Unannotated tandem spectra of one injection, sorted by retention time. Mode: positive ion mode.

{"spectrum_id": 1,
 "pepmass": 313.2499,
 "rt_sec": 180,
 "peaks": [[112.1251, 14], [124.1049, 12], [138.1318, 43], [140.0702, 11], [197.1434, 10], [250.1818, 79], [252.1798, 999], [268.1646, 604], [268.8584, 19], [270.2968, 13], [285.1573, 16], [295.2426, 119]]}

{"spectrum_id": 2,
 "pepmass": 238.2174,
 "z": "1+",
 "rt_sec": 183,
 "peaks": [[97.0960, 21], [104.0902, 68], [105.0110, 32], [106.0878, 52], [112.1229, 26], [121.0616, 45], [126.0629, 25], [132.1210, 142], [137.1265, 68], [149.1025, 58], [151.1321, 35], [152.1594, 88], [156.0678, 66], [160.1136, 22], [161.1670, 42], [162.1541, 24], [164.9654, 23], [166.1547, 110], [167.1956, 22], [168.1672, 88], [170.1549, 21], [178.1843, 221], [179.2156, 76], [180.1718, 154], [181.1111, 71], [182.0656, 31], [191.1355, 21], [192.1737, 113], [193.1562, 44], [194.2345, 39], [196.0358, 125], [202.2314, 165], [203.0879, 29], [210.2443, 134], [220.1067, 999], [221.2111, 514]]}

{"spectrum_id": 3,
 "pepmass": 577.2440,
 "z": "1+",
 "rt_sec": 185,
 "peaks": [[239.1403, 48], [295.2226, 82], [297.2105, 52], [311.2260, 57], [347.2708, 63], [349.2210, 64], [353.0935, 120], [355.2332, 57], [371.1301, 115], [379.0641, 93], [385.2025, 51], [419.4767, 49], [445.3181, 87], [447.3493, 55], [451.2192, 50], [461.3568, 54], [471.3067, 187], [477.2494, 53], [485.4443, 47], [494.2859, 83], [495.3060, 59], [502.9756, 102], [514.0745, 55], [515.4923, 118], [516.4639, 117], [517.3383, 194], [519.3554, 141], [524.4468, 51], [533.6791, 93], [541.6613, 73], [542.3318, 56], [545.4266, 73], [558.4308, 261], [559.3839, 999], [560.3105, 323], [568.9705, 56]]}

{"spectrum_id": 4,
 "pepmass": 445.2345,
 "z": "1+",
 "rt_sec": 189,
 "peaks": [[151.1954, 86], [181.1163, 122], [195.0851, 137], [221.0894, 103], [237.1525, 119], [241.0469, 127], [253.1748, 119], [255.1766, 126], [261.2560, 87], [269.1983, 108], [274.1212, 150], [295.1332, 999], [305.1166, 89], [311.2553, 101], [312.2219, 118], [313.1703, 540], [333.0370, 498], [351.3427, 92], [355.3138, 197], [357.1169, 127], [363.0084, 132], [371.0070, 166], [382.1995, 156], [383.3453, 347], [384.1952, 458], [385.2243, 297], [387.2018, 391], [389.2073, 396], [400.3484, 167], [403.0385, 101], [409.2765, 224], [410.4682, 173], [426.3058, 228], [427.2633, 730], [428.2244, 467], [429.1658, 548]]}

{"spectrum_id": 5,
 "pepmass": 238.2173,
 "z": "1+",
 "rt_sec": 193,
 "peaks": [[83.0787, 11], [84.0713, 37], [96.1214, 51], [104.1159, 28], [110.0743, 33], [111.1134, 36], [112.0830, 54], [118.0638, 12], [121.9989, 24], [124.1666, 97], [125.1093, 17], [131.9901, 187], [133.1046, 52], [137.0113, 34], [138.1675, 39], [139.1364, 119], [160.9684, 27], [163.1311, 44], [164.1412, 120], [165.2098, 24], [168.1599, 92], [177.2073, 18], [178.2128, 219], [179.2325, 133], [180.0961, 154], [181.1282, 94], [193.1503, 23], [194.0814, 14], [196.2251, 114], [206.1318, 44], [210.1978, 102], [220.1262, 999], [221.2376, 602], [233.2030, 30]]}

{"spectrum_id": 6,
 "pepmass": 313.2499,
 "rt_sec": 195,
 "peaks": [[102.0733, 56], [185.1136, 16], [225.1699, 191], [250.2341, 17], [252.1861, 999], [252.9956, 13], [268.1686, 108], [285.1732, 26], [295.1453, 74]]}

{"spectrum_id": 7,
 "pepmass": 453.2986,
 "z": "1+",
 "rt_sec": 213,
 "peaks": [[123.0522, 40], [208.2522, 34], [209.2547, 30], [210.1873, 405], [225.2402, 26], [226.2310, 110], [227.1993, 205], [239.0384, 24], [244.2657, 86], [270.1223, 63], [281.1366, 25], [295.2158, 29], [321.2117, 23], [333.2047, 46], [335.1762, 29], [337.3264, 29], [341.2842, 24], [351.2488, 20], [353.2813, 19], [354.1795, 34], [365.3178, 36], [379.3055, 33], [391.3672, 28], [392.2609, 48], [393.3111, 75], [394.3472, 50], [395.2893, 999], [407.3643, 73], [408.3226, 27], [417.2751, 122], [418.3662, 77], [421.2465, 23], [425.3060, 29], [434.4601, 87], [435.4233, 892], [436.3836, 141]]}

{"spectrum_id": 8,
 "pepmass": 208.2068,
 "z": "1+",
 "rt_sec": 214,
 "peaks": [[166.1599, 12], [208.2068, 999]]}

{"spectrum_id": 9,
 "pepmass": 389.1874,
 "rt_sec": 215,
 "peaks": [[97.0788, 28], [103.1369, 15], [104.1385, 16], [105.0525, 999], [106.0157, 616], [107.0485, 135], [109.0197, 18], [119.0863, 65], [120.0098, 33], [121.0918, 16], [126.9716, 117], [128.0534, 56], [128.9687, 37], [137.0613, 16], [138.0054, 17], [139.1127, 15], [145.0633, 24], [146.0444, 15], [203.2124, 14], [233.0445, 28], [234.0854, 25], [235.1206, 43], [245.1182, 15], [246.1433, 22], [247.0482, 26], [263.0820, 30], [264.0398, 77], [265.0653, 134], [266.1041, 30], [267.0566, 61], [281.0966, 33], [282.0978, 156], [283.0915, 254], [328.3067, 58], [329.3010, 14], [371.2453, 84]]}

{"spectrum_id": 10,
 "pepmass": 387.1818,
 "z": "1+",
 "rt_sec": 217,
 "peaks": [[97.0461, 34], [103.0999, 22], [105.0436, 999], [109.0612, 18], [119.0116, 70], [126.9530, 103], [137.0785, 19], [145.0182, 30], [203.0709, 13], [214.9378, 12], [233.0793, 53], [245.0426, 36], [263.0286, 107], [265.0635, 67], [281.0495, 258], [369.1510, 21]]}

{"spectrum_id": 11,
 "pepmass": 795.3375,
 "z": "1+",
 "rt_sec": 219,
 "peaks": [[239.2030, 141], [266.1096, 207], [309.3408, 182], [329.3517, 167], [366.9224, 99], [409.1031, 999], [421.2542, 115], [449.4420, 108], [455.3096, 300], [479.2013, 97], [480.5626, 134], [491.1223, 125], [507.1333, 168], [547.2919, 172], [565.4409, 106], [569.3090, 103], [605.2795, 139], [607.2953, 97], [625.4230, 109], [627.2288, 227], [627.8362, 97], [645.3683, 125], [660.9373, 128], [665.3453, 162], [665.9621, 114], [675.3313, 446], [677.6088, 94], [691.5898, 106], [699.9139, 253], [702.6812, 130], [705.5134, 127], [749.3155, 107], [759.5663, 102], [765.2415, 96], [777.3832, 824], [778.2851, 406]]}

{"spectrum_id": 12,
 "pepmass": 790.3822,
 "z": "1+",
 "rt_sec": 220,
 "peaks": [[203.2067, 52], [265.0550, 54], [296.2004, 128], [299.2294, 52], [308.0381, 98], [310.0521, 79], [311.3150, 72], [325.2708, 52], [338.2399, 50], [409.2075, 47], [439.4490, 70], [443.4295, 44], [447.3320, 56], [489.4329, 55], [490.4466, 63], [497.5421, 43], [499.3798, 53], [519.4617, 46], [540.3307, 77], [547.4901, 53], [562.3906, 42], [584.4349, 52], [620.9398, 44], [688.8246, 62], [696.0226, 67], [727.4963, 46], [729.6763, 146], [730.4348, 64], [732.4564, 142], [746.4434, 140], [754.5468, 174], [755.5414, 76], [757.8367, 94], [771.6440, 115], [772.3384, 411], [773.3986, 999]]}

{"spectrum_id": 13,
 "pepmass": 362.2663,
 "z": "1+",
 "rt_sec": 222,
 "peaks": [[144.1683, 53], [157.1740, 30], [160.0747, 317], [173.1431, 52], [198.1942, 11], [212.2341, 16], [227.1127, 14], [230.1937, 30], [238.2016, 124], [241.2634, 23], [243.1983, 21], [244.1622, 159], [255.1843, 18], [258.1538, 469], [259.2053, 55], [272.1586, 338], [273.2000, 311], [286.2065, 72], [287.1912, 732], [299.2156, 876], [300.2912, 225], [301.2065, 999], [315.3423, 23], [316.2457, 11], [344.2578, 32], [345.1721, 14]]}

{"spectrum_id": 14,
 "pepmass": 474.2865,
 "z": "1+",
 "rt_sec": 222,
 "peaks": [[121.0473, 32], [123.0283, 27], [127.0555, 12], [201.2579, 20], [240.2676, 11], [262.7447, 13], [267.1886, 36], [281.0703, 52], [283.2556, 12], [308.9955, 20], [333.1933, 13], [344.3291, 15], [362.2603, 12], [369.2027, 61], [385.3009, 24], [387.1437, 999], [392.9261, 12], [395.3085, 11], [397.2879, 13], [411.0467, 38], [412.3678, 18], [413.3858, 26], [414.2942, 26], [415.1328, 28], [416.1027, 11], [418.2075, 27], [427.2865, 14], [428.4773, 17], [429.1899, 114], [430.1130, 27], [438.3255, 16], [439.2362, 43], [446.4532, 11], [455.4075, 41], [456.3434, 105], [457.1854, 198]]}

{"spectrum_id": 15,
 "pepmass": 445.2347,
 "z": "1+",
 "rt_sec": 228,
 "peaks": [[165.1371, 138], [195.1231, 142], [199.1792, 135], [215.0930, 102], [229.0138, 119], [238.8498, 93], [255.2133, 204], [283.1502, 204], [284.3087, 98], [289.0818, 96], [303.2374, 111], [311.3060, 137], [315.1968, 132], [324.2650, 127], [333.2090, 177], [339.2017, 184], [345.4032, 100], [357.2794, 188], [359.1213, 97], [371.3267, 168], [377.3951, 221], [378.2112, 112], [381.7703, 119], [383.2039, 281], [384.2962, 590], [385.3303, 333], [387.2326, 200], [389.2791, 153], [399.4569, 209], [400.4056, 208], [409.4467, 185], [413.1816, 172], [426.4556, 145], [427.2502, 999], [428.1949, 344], [429.1547, 430]]}

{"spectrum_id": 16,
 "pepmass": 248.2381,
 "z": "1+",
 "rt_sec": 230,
 "peaks": [[91.1075, 324], [147.1555, 23], [151.9862, 12], [156.1146, 999], [164.0485, 13], [181.0769, 24], [188.0992, 21], [192.1566, 14], [230.2350, 157]]}

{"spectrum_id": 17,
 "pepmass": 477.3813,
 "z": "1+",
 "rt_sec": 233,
 "peaks": [[102.1384, 999], [307.2844, 14], [373.4086, 14], [376.2763, 108], [389.3305, 18], [403.2888, 26], [415.4198, 25], [417.4084, 37], [419.3994, 12], [421.2611, 11], [431.3144, 12], [445.4850, 11], [458.5061, 36], [459.3750, 139], [460.3983, 24]]}

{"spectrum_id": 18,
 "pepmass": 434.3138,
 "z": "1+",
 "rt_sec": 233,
 "peaks": [[109.0490, 83], [113.0680, 86], [123.0854, 47], [167.1342, 54], [169.0790, 43], [195.1303, 62], [212.1647, 43], [214.2186, 52], [221.1705, 44], [273.0558, 43], [275.2065, 41], [283.1793, 93], [314.0970, 46], [320.1664, 62], [346.2684, 80], [347.1803, 40], [353.2598, 49], [356.0085, 99], [360.1119, 79], [362.4289, 49], [364.2868, 50], [371.2318, 291], [372.3578, 101], [373.2728, 81], [374.3453, 151], [376.3565, 496], [383.3019, 61], [388.0707, 217], [389.1750, 761], [390.2119, 77], [398.2447, 57], [399.1589, 137], [402.3417, 39], [406.1755, 435], [416.3117, 999], [417.2794, 338]]}

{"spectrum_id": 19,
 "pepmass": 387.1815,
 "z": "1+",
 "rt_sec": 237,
 "peaks": [[85.0466, 11], [97.0288, 38], [105.0721, 999], [109.0942, 18], [119.0549, 55], [126.9904, 122], [137.0992, 34], [145.0621, 26], [203.1378, 24], [218.9536, 22], [221.1265, 11], [222.8668, 11], [233.1154, 40], [245.1020, 35], [255.0959, 23], [263.0935, 87], [265.1071, 69], [281.0548, 271], [284.2744, 19], [313.0883, 11], [325.3542, 14], [326.2510, 339], [331.1947, 11], [342.3045, 13], [355.3667, 12], [368.2675, 13], [369.2875, 88]]}

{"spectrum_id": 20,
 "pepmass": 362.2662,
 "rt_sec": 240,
 "peaks": [[155.1594, 11], [160.1541, 18], [173.0741, 145], [199.1389, 12], [202.1412, 47], [216.1336, 648], [230.2189, 14], [231.1665, 105], [238.1903, 19], [245.1440, 999], [259.1884, 22], [273.2602, 11], [299.2351, 627], [300.3135, 117], [301.2328, 385], [315.2980, 10], [343.2342, 41], [344.2889, 64], [345.3044, 25]]}

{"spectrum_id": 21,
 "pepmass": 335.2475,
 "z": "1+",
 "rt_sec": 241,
 "peaks": [[238.2178, 628], [274.1946, 999], [299.2707, 27], [335.2479, 298]]}

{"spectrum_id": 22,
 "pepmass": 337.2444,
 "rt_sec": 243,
 "peaks": [[238.2177, 406], [239.2210, 14], [240.2240, 21], [274.1945, 13], [275.1979, 35], [276.1915, 999], [299.2708, 40], [337.2448, 583]]}

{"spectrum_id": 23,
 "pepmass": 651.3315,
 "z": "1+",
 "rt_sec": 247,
 "peaks": [[297.2536, 103], [311.1971, 128], [325.1467, 128], [337.1488, 115], [347.2658, 103], [363.3043, 106], [379.2874, 109], [381.1348, 122], [389.3464, 97], [391.3030, 115], [445.3064, 100], [447.2947, 133], [461.2669, 158], [468.9381, 261], [491.3906, 118], [519.1396, 121], [536.2440, 107], [537.4603, 141], [539.1995, 104], [552.3857, 117], [563.4561, 164], [572.5721, 135], [576.9261, 200], [589.5152, 129], [590.4755, 132], [591.4218, 652], [592.6730, 158], [593.3594, 999], [595.3144, 106], [608.2853, 103], [615.4460, 139], [616.5052, 105], [619.2875, 96], [632.5154, 426], [633.4039, 808], [634.2957, 437]]}

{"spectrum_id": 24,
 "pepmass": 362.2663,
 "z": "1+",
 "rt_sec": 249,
 "peaks": [[160.1147, 21], [170.1753, 15], [173.1171, 175], [202.1362, 510], [217.2233, 11], [231.1468, 999], [238.1884, 11], [299.2667, 349], [300.2807, 73], [301.2309, 266], [317.2069, 13], [343.2472, 29], [344.2458, 47], [345.2186, 21]]}

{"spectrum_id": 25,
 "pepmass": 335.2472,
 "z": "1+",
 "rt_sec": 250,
 "peaks": [[238.2178, 999], [274.1947, 915], [299.2709, 88], [335.2479, 289]]}

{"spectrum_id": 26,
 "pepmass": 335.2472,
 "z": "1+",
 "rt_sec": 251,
 "peaks": [[238.1976, 146], [274.1361, 999], [299.2137, 240]]}

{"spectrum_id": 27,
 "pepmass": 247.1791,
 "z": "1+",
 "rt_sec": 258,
 "peaks": [[81.0439, 26], [97.0835, 41], [107.1130, 17], [109.0050, 45], [111.0864, 49], [121.1518, 21], [122.1441, 31], [124.1140, 158], [133.1246, 142], [135.0383, 167], [137.1052, 28], [149.1544, 60], [149.9825, 37], [151.1903, 27], [159.1460, 64], [161.1645, 51], [163.1528, 256], [165.1637, 23], [169.8278, 17], [173.1523, 95], [175.1594, 160], [177.0719, 282], [179.1791, 35], [187.1560, 283], [189.1391, 244], [191.0155, 638], [201.1293, 291], [203.2013, 72], [205.1451, 327], [211.1011, 28], [217.2434, 24], [218.2143, 24], [219.1310, 219], [228.2364, 15], [229.1396, 999], [230.1259, 98]]}

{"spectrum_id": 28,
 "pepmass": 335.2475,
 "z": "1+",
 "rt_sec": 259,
 "peaks": [[238.2178, 956], [274.1947, 999], [299.2709, 114], [335.2480, 278]]}

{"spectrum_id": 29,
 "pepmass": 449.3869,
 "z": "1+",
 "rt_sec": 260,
 "peaks": [[106.0658, 110], [108.0345, 17], [111.1177, 17], [123.0810, 34], [123.1173, 22], [127.8738, 19], [162.0821, 19], [225.1973, 999], [268.7892, 18], [335.1274, 19], [388.2492, 31], [392.1078, 22], [393.1142, 106], [418.2870, 21], [431.3191, 22], [441.0349, 18]]}

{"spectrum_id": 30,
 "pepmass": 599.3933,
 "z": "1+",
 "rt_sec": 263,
 "peaks": [[102.0918, 430], [123.1174, 58], [128.1075, 22], [159.0657, 10], [166.1599, 11], [184.1706, 52], [202.1086, 14], [216.1241, 404], [242.1403, 15], [298.2028, 100], [302.1978, 89], [385.2715, 93], [416.2298, 60], [424.3094, 10], [467.3496, 40], [538.3414, 9], [599.3931, 999]]}

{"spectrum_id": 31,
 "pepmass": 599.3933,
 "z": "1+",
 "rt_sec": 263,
 "peaks": [[159.1021, 61], [166.1222, 40], [184.1303, 83], [202.0446, 23], [216.0428, 930], [241.1643, 10], [242.1531, 32], [297.3044, 30], [298.1685, 632], [302.1327, 431], [311.1572, 13], [345.2879, 17], [385.2209, 546], [406.3380, 14], [411.2918, 17], [416.1879, 516], [424.3097, 64], [467.3333, 999], [499.3161, 40], [511.6603, 14], [525.2764, 11], [536.5078, 14], [537.6227, 12], [538.3470, 82], [539.2316, 25], [541.2480, 13], [555.2690, 11], [580.4539, 21], [581.4201, 72], [582.4615, 18]]}

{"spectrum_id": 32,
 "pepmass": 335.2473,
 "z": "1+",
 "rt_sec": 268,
 "peaks": [[238.2176, 477], [274.1944, 999], [299.2706, 82], [335.2477, 225]]}

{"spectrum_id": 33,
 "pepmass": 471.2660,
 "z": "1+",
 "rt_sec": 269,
 "peaks": [[123.0787, 12], [184.0826, 42], [247.2534, 13], [251.1426, 16], [267.1324, 13], [281.1715, 17], [283.1120, 10], [284.2522, 18], [302.2520, 49], [311.2764, 10], [313.3470, 12], [314.2173, 11], [324.0071, 24], [325.0724, 16], [331.1324, 171], [341.2733, 17], [357.3533, 10], [371.1975, 999], [383.3230, 23], [397.2739, 19], [408.1461, 12], [410.4218, 11], [411.2763, 30], [413.3924, 14], [415.1873, 35], [424.2509, 214], [425.2813, 22], [426.3248, 12], [435.4114, 15], [443.3192, 14], [452.4182, 39], [453.3459, 185], [454.3652, 60]]}

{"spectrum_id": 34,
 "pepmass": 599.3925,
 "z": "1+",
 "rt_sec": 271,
 "peaks": [[159.0742, 46], [166.2175, 55], [184.1153, 375], [202.0439, 43], [216.0670, 627], [242.1923, 20], [284.2063, 11], [297.2613, 34], [298.1832, 999], [302.1439, 353], [311.1147, 69], [327.2610, 12], [345.1274, 16], [367.3121, 18], [385.2513, 772], [411.2131, 25], [415.4052, 10], [416.2226, 299], [424.3430, 26], [459.1888, 66], [467.3321, 470], [469.2510, 11], [499.2887, 560], [538.3831, 21], [539.3600, 12], [541.2153, 16], [546.7443, 15], [581.3695, 36], [582.3401, 12]]}

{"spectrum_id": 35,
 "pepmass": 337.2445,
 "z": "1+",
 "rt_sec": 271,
 "peaks": [[238.2179, 431], [240.2242, 17], [275.1976, 23], [276.1917, 999], [299.2711, 78], [337.2452, 210]]}

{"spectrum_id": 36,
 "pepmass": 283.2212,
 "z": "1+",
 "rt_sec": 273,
 "peaks": [[97.1340, 47], [109.0465, 26], [119.0337, 26], [123.1203, 123], [125.1496, 37], [127.1623, 39], [133.0513, 80], [167.0119, 20], [169.1761, 29], [171.2214, 21], [177.1309, 43], [181.1257, 37], [183.1550, 30], [184.2244, 65], [195.2038, 35], [201.2150, 41], [205.2208, 35], [207.1731, 73], [209.2111, 95], [212.1588, 19], [213.2373, 30], [219.1755, 59], [221.2191, 33], [223.1838, 68], [225.2041, 54], [226.2208, 27], [227.2026, 19], [237.2317, 187], [239.2160, 33], [240.2736, 310], [241.2743, 999], [249.2597, 20], [251.2459, 34], [254.3072, 55], [265.1861, 693], [266.2463, 230]]}

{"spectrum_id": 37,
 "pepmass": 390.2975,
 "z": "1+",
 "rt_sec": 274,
 "peaks": [[144.0599, 92], [157.1183, 63], [160.0776, 229], [173.1666, 29], [200.1725, 11], [214.1769, 14], [215.1604, 12], [226.2438, 15], [228.2351, 10], [229.2197, 18], [239.1879, 21], [240.2158, 76], [242.2331, 13], [243.2341, 17], [256.2880, 18], [257.2085, 20], [266.2176, 93], [269.2235, 22], [271.2244, 30], [282.1801, 11], [283.2617, 56], [285.2738, 36], [286.2387, 170], [300.2004, 478], [301.3167, 18], [314.3622, 22], [315.2408, 401], [327.2939, 578], [329.2069, 999], [343.3387, 11], [344.3952, 13], [372.2306, 47], [373.1310, 12]]}

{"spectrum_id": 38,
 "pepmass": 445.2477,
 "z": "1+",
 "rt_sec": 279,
 "peaks": [[123.0476, 65], [155.0936, 50], [173.0939, 52], [181.0425, 62], [183.0007, 51], [217.1372, 113], [220.9395, 97], [223.0777, 52], [225.0705, 66], [237.1725, 63], [253.1188, 74], [255.2030, 167], [297.1686, 59], [307.2814, 50], [313.0976, 182], [315.0641, 80], [333.1122, 218], [345.0990, 90], [357.2102, 95], [371.1948, 73], [381.3257, 66], [383.4227, 83], [384.4324, 111], [385.3362, 235], [387.2139, 86], [389.1087, 213], [399.3360, 100], [400.2697, 93], [401.2940, 111], [403.1874, 54], [409.3336, 53], [410.3012, 50], [413.2687, 57], [427.3182, 999], [428.2384, 214], [429.0623, 327]]}

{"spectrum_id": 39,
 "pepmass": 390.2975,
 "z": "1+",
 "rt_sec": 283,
 "peaks": [[144.0871, 43], [157.1906, 28], [160.0654, 172], [173.0992, 36], [212.2549, 16], [226.2141, 18], [228.2199, 11], [240.2611, 17], [243.2610, 15], [254.2893, 21], [255.2169, 24], [258.1855, 71], [266.2319, 152], [269.2875, 20], [272.2300, 252], [286.2400, 128], [287.2051, 150], [299.2872, 13], [300.2648, 60], [301.2353, 588], [314.3214, 40], [315.2449, 325], [327.2501, 999], [328.1473, 41], [329.2066, 758], [333.1774, 13], [334.2296, 31], [345.2051, 11], [372.2109, 38], [373.3275, 14]]}

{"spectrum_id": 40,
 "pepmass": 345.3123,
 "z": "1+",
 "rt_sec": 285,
 "peaks": [[102.0772, 117], [119.0731, 480], [147.0986, 17], [240.2421, 39], [241.2244, 68], [242.2265, 90], [266.1459, 15], [283.3557, 13], [284.2487, 339], [327.2909, 999]]}

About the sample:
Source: Homo sapiens
Acquired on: LTQ Orbitrap Velos
Treatment: mock infection
Material: cells
Strain: HEK293T-ACE2
Time: 24 h
Dataset: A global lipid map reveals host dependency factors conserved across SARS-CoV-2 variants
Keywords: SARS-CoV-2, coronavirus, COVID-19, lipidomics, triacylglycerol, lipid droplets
